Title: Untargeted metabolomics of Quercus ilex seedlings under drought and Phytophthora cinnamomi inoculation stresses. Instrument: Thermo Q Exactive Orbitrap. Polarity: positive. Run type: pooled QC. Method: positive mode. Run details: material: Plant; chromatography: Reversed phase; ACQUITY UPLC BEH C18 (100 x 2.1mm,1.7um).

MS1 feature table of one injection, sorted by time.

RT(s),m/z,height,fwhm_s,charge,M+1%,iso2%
28,74.023,1.6e6,6,-,-,-
28,158.092,1.5e6,6,-,-,-
28,319.100,1.3e6,6,-,-,-
29,164.091,8.5e6,3,-,-,-
29,153.076,8.1e6,3,-,-,-
29,247.064,7.0e6,4,-,-,-
29,81.033,5.9e6,4,-,-,-
29,286.113,5.8e6,3,-,-,-
29,73.028,5.7e6,4,-,-,-
29,272.087,5.6e6,3,-,-,-
29,202.071,4.6e6,6,-,-,-
29,123.055,4.4e6,2,-,-,-
29,296.134,4.1e6,3,-,-,-
29,344.155,3.7e6,3,-,-,-
29,105.054,3.6e6,3,-,-,-
29,131.059,3.5e6,4,-,-,-
29,292.102,3.2e6,3,-,-,-
29,141.054,3.1e6,5,-,-,-
29,125.059,3.0e6,5,-,-,-
29,178.071,2.9e6,5,-,-,-
29,223.081,2.9e6,3,-,-,-
29,144.065,2.8e6,6,-,-,-
29,250.092,2.7e6,4,-,-,-
29,91.039,2.7e6,21,-,-,-
29,335.094,2.6e6,4,-,-,-
29,185.043,2.6e6,6,-,-,-
29,259.092,2.5e6,4,-,-,-
29,167.034,2.2e6,3,-,-,-
29,367.063,2.0e6,3,-,-,-
29,236.112,1.9e6,3,-,-,-
29,155.034,1.8e6,7,-,-,-
29,285.063,1.7e6,2,-,-,-
29,296.097,1.6e6,4,-,-,-
29,208.081,1.4e6,4,-,-,-
29,199.080,8.8e5,3,-,-,-
29,264.071,8.5e6,3,-,-,-
29,302.134,7.1e6,2,-,-,-
29,308.134,6.7e6,2,-,-,-
29,357.139,6.4e6,3,-,-,-
29,118.075,6.4e6,2,-,-,-
